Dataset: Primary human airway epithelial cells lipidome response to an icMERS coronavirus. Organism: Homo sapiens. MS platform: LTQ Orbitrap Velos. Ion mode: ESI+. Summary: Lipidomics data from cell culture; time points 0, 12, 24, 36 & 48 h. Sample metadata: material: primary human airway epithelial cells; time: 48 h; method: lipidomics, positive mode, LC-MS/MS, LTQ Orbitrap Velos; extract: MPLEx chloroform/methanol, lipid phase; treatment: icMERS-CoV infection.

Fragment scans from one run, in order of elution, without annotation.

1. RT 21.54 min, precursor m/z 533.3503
193.0205=62
313.2189=81
391.3065=149
392.3096=1000
413.2713=157
477.3617=133
515.4208=206

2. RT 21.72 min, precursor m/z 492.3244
436.3494=156
449.3206=59
474.4963=165
475.3979=1000

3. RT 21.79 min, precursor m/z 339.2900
95.1025=62
97.1285=60
109.0871=59
111.1020=48
121.1239=64
135.1263=92
149.1104=65
163.0998=50
217.1743=64
219.1623=126
245.2154=48
247.2261=204
261.1448=55
263.2119=103
265.2442=393
279.1779=54
281.2173=139
293.2877=154
303.2777=77
321.2472=1000
322.2459=68
339.2929=571

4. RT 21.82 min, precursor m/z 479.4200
339.2928=1000
340.0754=41
419.3769=133
420.2937=161
443.3826=44
444.2266=50
448.2975=52
461.2997=353
462.3215=283

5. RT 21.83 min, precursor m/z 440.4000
367.4036=41
369.3933=319
385.3931=73
387.4097=766
404.4559=40
422.4320=1000
423.3002=47

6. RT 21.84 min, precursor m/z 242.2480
70.9732=46
111.1234=81
115.1410=96
166.1904=43
169.0659=53
182.1806=127
183.1344=167
184.1259=62
186.1312=67
201.0212=77
207.1360=574
207.9217=91
210.1955=68
224.2232=1000
225.2408=793

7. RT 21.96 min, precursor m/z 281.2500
109.1370=43
111.0852=52
137.0937=51
151.1096=61
153.0367=46
165.1753=52
169.1764=42
179.2002=44
193.1942=75
205.2015=57
206.1677=61
207.1354=137
221.2134=66
223.1994=50
225.1944=82
235.2235=108
239.1743=41
245.1789=225
263.1847=1000
264.1833=48

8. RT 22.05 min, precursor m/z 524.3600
184.0342=185
185.0212=51
186.0126=51
463.2515=51
505.4589=51
506.4064=1000
507.4152=51

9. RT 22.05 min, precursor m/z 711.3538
102.1285=47
184.0728=54
321.1263=107
333.1920=57
369.1819=193
597.2383=289
653.3005=1000
711.3568=884

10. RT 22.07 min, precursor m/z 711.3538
653.3273=1000
693.5968=72

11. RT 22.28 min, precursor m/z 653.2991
369.2413=193
597.3281=1000

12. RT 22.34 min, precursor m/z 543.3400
255.1258=145
331.2180=68
369.3107=82
371.3099=69
375.2627=98
399.3218=72
423.2692=87
438.2958=68
455.3280=105
465.3253=148
469.4040=70
483.3567=115
485.2887=430
487.4809=114
489.5266=84
508.3473=218
511.4068=125
515.5130=103
524.8013=90
525.4407=1000
526.4615=625
534.8937=171

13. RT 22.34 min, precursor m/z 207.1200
91.0544=1000
129.0700=677
179.0858=43
207.1171=803

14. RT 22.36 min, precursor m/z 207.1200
91.0126=303
129.0655=1000
189.2424=116

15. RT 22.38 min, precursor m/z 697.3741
184.0735=68
282.2787=62
369.1826=251
398.2581=1000
433.1527=69
577.5167=68
583.2565=97
599.5103=62
611.3260=385
639.3209=675

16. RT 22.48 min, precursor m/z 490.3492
232.1963=83
325.0482=86
336.1902=75
352.2645=433
355.2749=78
360.3089=84
368.2422=124
370.2481=86
378.2528=111
386.1622=83
402.3259=87
427.3878=98
430.3556=160
432.1623=175
434.3209=418
445.3513=168
454.3880=133
455.3759=295
458.2920=216
471.7935=314
472.4621=1000
473.3886=856

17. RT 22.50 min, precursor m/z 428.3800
209.0714=181
267.3222=82
269.2114=150
270.2693=333
285.1458=440
288.3267=120
308.2837=217
309.2828=191
315.3268=83
316.3300=156
318.9498=797
323.1310=108
324.2421=124
325.3080=127
341.0258=838
350.2455=119
369.3438=169
372.2404=89
383.4281=91
384.2741=86
410.3021=733
411.2982=1000

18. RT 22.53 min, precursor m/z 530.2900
120.9663=664
145.9979=44
164.0086=1000
367.2849=601
389.2672=444
441.2386=324
487.2443=909
530.2872=232

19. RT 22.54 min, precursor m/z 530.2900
164.0037=130
389.3080=85
441.2864=46
484.3504=131
485.3641=68
487.2837=1000

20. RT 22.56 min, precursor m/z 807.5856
282.3114=163
327.1403=129
357.1695=254
367.2446=137
508.4436=359
551.2806=155
622.8088=585
635.5486=146
639.4215=153
662.4940=135
675.5873=135
702.6312=276
720.6284=530
742.4711=141
745.9340=236
747.5812=148
748.5687=243
749.5447=205
764.9976=122
771.9559=128
789.4468=1000
790.1288=334

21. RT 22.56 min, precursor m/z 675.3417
105.0337=148
184.0735=1000
185.0773=73
282.2793=56
333.0830=58
389.1465=71
507.0934=85
563.1564=336
619.2178=247

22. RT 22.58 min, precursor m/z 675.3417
183.9973=205
221.0016=108
225.0227=88
247.1965=40
282.2866=49
300.3375=51
325.1645=48
351.2278=238
463.1922=71
524.2735=66
539.2446=72
563.1166=87
615.4473=77
616.4702=49
617.5106=72
619.1908=1000
620.1509=55
637.6564=116
638.5315=53
656.7479=79
657.4209=268
658.3025=46

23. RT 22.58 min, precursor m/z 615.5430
140.1436=177
348.2877=9
364.2827=16
460.4130=34
476.4081=103
486.4297=8
502.4232=37
503.4191=107
615.5444=1000

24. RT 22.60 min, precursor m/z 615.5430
460.4913=67
476.4831=354
502.4754=105
503.5086=1000
504.4908=45

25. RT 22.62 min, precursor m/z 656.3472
282.3419=46
300.3158=83
356.2986=53
357.2548=208
518.3516=52
520.3088=76
534.3177=66
541.5104=127
571.3137=43
595.6885=43
596.4741=75
597.4026=182
598.5418=86
600.3598=158
611.4512=64
612.4578=41
620.7700=68
621.6115=71
626.4908=75
638.4032=407
639.4325=1000
647.8328=68

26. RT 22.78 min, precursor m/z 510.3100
367.3018=228
368.3111=193
369.2786=1000
492.3830=128

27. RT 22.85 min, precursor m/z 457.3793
193.0404=42
233.1825=46
251.1933=46
319.3194=48
325.2779=58
335.2705=68
336.1862=41
337.1766=227
361.3251=57
379.2132=61
383.2625=52
395.4041=44
397.3296=101
398.3454=56
399.3638=57
401.3264=178
402.2824=47
411.3324=72
421.3955=50
425.1106=43
439.2572=1000
440.3220=227

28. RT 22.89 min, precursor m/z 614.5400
460.4556=119
475.4648=266
476.4680=107
501.6086=104
502.4487=1000
503.4410=324
597.4680=51

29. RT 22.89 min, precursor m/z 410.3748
105.0338=758
106.9026=416
227.1441=487
261.1040=336
290.1895=438
295.9877=421
306.1734=469
318.1707=798
335.3102=459
339.3513=371
350.3026=455
350.3379=367
362.3445=339
374.2306=1000
378.2883=402
392.3580=596

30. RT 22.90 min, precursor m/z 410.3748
235.2496=54
288.2674=54
307.3693=46
308.3469=45
332.2389=57
333.2180=55
350.3457=160
351.3506=66
352.3717=1000
353.2401=71
354.2021=44
369.2444=233
374.2373=395
375.3217=72
391.3984=70
392.3280=786
393.4150=558

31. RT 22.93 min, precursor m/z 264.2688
132.0611=619
133.0552=1000
149.1374=80
161.0768=112
162.1218=257
163.1806=95
165.0499=51
166.0722=60
176.1284=55
178.1674=45
182.1733=49
186.1361=44
202.1362=42
204.2267=141
205.1468=78
206.2246=61
229.2514=54
242.7758=71
246.1698=655
247.1842=497
255.2161=43

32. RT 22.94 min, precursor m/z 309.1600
105.0743=44
179.1425=41
193.0994=74
205.0556=118
217.0854=47
231.0974=1000
243.8805=69
277.2769=41
291.2695=180

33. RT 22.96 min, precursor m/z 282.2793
81.0235=68
121.1630=61
135.1436=89
211.2084=240
247.2408=98
252.2859=1000
264.2881=938
265.2926=434

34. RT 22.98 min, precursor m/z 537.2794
193.1093=148
281.0753=69
282.0868=73
295.1837=410
297.1869=120
309.1673=71
313.1562=110
321.1959=113
399.2383=1000
415.2524=46
417.2691=127
504.1252=243
519.5651=351
520.2415=574

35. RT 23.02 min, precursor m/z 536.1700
149.0451=384
167.0557=144
221.0846=83
223.0639=89
239.0955=58
281.0515=446
299.0622=1000
341.0182=57
344.9767=101
359.0291=162
415.0370=548
476.8705=51
503.1080=98

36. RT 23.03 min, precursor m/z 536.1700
281.0208=200
503.1228=336
519.1257=1000

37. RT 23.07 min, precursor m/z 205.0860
97.1060=93
99.1385=135
107.0890=120
109.1254=127
111.1358=44
112.1235=67
121.1142=295
135.1635=530
149.1320=1000
160.9596=100
163.0903=209
177.2147=173
177.9531=112
182.0484=45

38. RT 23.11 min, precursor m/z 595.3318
353.2767=94
457.4001=236
479.2777=97
483.1938=86
491.2255=86
497.4114=111
507.5001=83
508.4744=124
510.5457=124
519.5499=209
532.4242=87
535.5292=213
537.3638=454
539.3741=168
551.4940=93
559.4210=171
563.4343=139
577.4180=1000
578.2645=910
580.2976=97
586.6013=341
587.3514=77

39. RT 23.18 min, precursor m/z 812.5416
184.0385=46
207.9511=792
454.3055=64
605.6473=817
627.6315=525
645.7598=56
714.5918=446
725.5784=1000
794.5408=51

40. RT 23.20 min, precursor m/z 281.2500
95.1251=71
123.1579=65
135.1552=50
149.1504=79
165.1131=126
183.2286=59
197.1937=52
207.2654=118
211.1935=125
223.2232=78
225.2463=66
235.2854=264
245.2669=262
246.2396=111
252.2961=343
263.2589=1000
264.2768=872
265.2886=126

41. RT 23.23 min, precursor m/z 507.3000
365.2897=101
366.3059=1000
447.3094=79
471.4587=46
489.3485=394
490.4175=45

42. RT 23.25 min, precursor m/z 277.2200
111.1042=114
135.0540=112
137.0771=96
146.1231=108
149.1066=111
151.0619=69
161.1404=55
163.0252=52
165.1063=172
179.1107=64
203.1381=1000
221.2421=40
259.1828=591

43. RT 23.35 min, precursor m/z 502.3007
104.0927=46
140.0874=48
363.2535=48
389.3436=89
390.4271=45
441.3044=255
443.3012=1000
459.2882=316
484.3698=163
485.3767=312

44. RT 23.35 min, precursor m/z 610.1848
149.0451=448
167.0556=178
184.0734=67
221.0845=499
225.0431=75
239.0952=377
266.9997=74
268.9792=41
281.0514=243
285.0100=987
299.0620=536
344.9768=178
355.0703=1000
400.9853=205
415.0372=85
418.9957=197

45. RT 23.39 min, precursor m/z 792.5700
605.6866=117
606.6332=193
607.6234=1000
774.4874=70
775.4192=65

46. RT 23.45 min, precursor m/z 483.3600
104.1072=1000
105.1104=241
125.0001=42
167.9799=46
184.0735=204
185.0774=46
483.3619=488

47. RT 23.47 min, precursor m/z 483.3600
104.0855=1000
105.0819=219
284.3023=46
351.4105=40
409.3733=54
422.2823=108
423.3737=168
427.2021=73
437.4916=77
447.4040=47
464.4412=45
465.3461=446
466.4036=367
483.3581=785

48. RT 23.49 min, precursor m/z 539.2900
167.0880=65
193.0547=143
194.0909=133
295.1254=140
296.1398=385
297.1262=260
298.1457=148
299.1651=84
313.2060=70
314.1345=129
315.1534=98
322.1432=104
323.1380=82
399.2428=195
400.2547=616
401.2393=1000
418.2069=78
419.2307=162
479.2036=55
506.2329=170
521.2802=352
522.1761=560

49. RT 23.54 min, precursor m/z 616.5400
461.4883=77
475.4930=56
476.4861=266
477.4876=146
502.5149=252
503.5144=1000
504.4988=522

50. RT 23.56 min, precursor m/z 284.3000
81.1097=125
123.0823=131
125.1043=81
135.1585=53
151.1702=75
168.1419=77
224.2549=298
242.2207=93
248.3003=198
249.2800=167
253.2739=194
254.3111=1000

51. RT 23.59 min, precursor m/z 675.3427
184.0034=250
221.0996=338
225.0598=69
247.1467=73
249.1159=65
265.3174=69
343.2379=88
351.1407=147
463.2817=70
505.4186=60
524.5617=62
539.2706=108
545.4228=63
590.4186=156
615.5247=85
617.5282=127
619.2849=61
631.6234=103
639.4147=144
656.6531=158
657.5383=1000
658.6370=355

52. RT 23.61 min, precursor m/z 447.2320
193.0513=59
231.0609=90
253.0742=140
309.1709=231
325.1566=170
327.1300=1000
353.1845=97
411.3067=49
429.2647=347
431.0800=103

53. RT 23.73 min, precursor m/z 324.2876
105.0725=62
109.0476=71
123.0964=72
137.0395=66
151.1134=97
163.1882=57
165.1011=144
179.1646=42
181.1106=46
191.1942=59
193.1981=111
205.0916=371
219.1763=82
221.0434=124
229.0293=45
247.1679=99
265.1785=42
289.2574=293
307.2650=1000
308.1275=46

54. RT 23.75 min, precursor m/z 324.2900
123.1428=90
170.1798=67
184.1686=145
205.1931=166
207.1694=109
212.1939=273
217.0469=65
219.2471=94
220.1014=121
226.2445=130
232.2581=113
240.2935=163
245.2008=103
246.1195=254
247.1831=84
264.2001=129
265.2506=346
266.2630=175
268.3102=257
288.2337=92
306.1968=1000
307.1922=315

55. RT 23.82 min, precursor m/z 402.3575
258.2285=41
283.2938=1000
284.1081=45
383.3838=44
384.3915=237

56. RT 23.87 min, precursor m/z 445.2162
205.0791=58
307.1190=1000
323.1477=68
325.1623=677
327.1281=301
341.0878=47
367.1719=70
389.1720=121
427.2471=379
428.4047=56
429.1136=448

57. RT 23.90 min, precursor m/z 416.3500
105.0293=183
117.0221=259
177.0317=132
207.1407=254
209.2066=125
211.1194=194
223.0917=745
229.2070=168
233.1507=117
295.1467=168
296.1413=103
297.2678=162
311.2858=186
321.1875=136
339.2368=190
353.3221=149
356.3717=93
361.2818=92
380.3004=147
397.2887=111
398.3069=1000
399.3013=851

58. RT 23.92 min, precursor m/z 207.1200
91.0359=323
128.9931=1000
179.1327=42
189.1312=126

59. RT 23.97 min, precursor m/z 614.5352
460.5193=93
475.4278=269
501.4976=85
502.4919=1000
503.4884=94

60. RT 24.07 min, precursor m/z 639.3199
369.1948=115
583.3047=268
611.3718=1000
621.4062=78
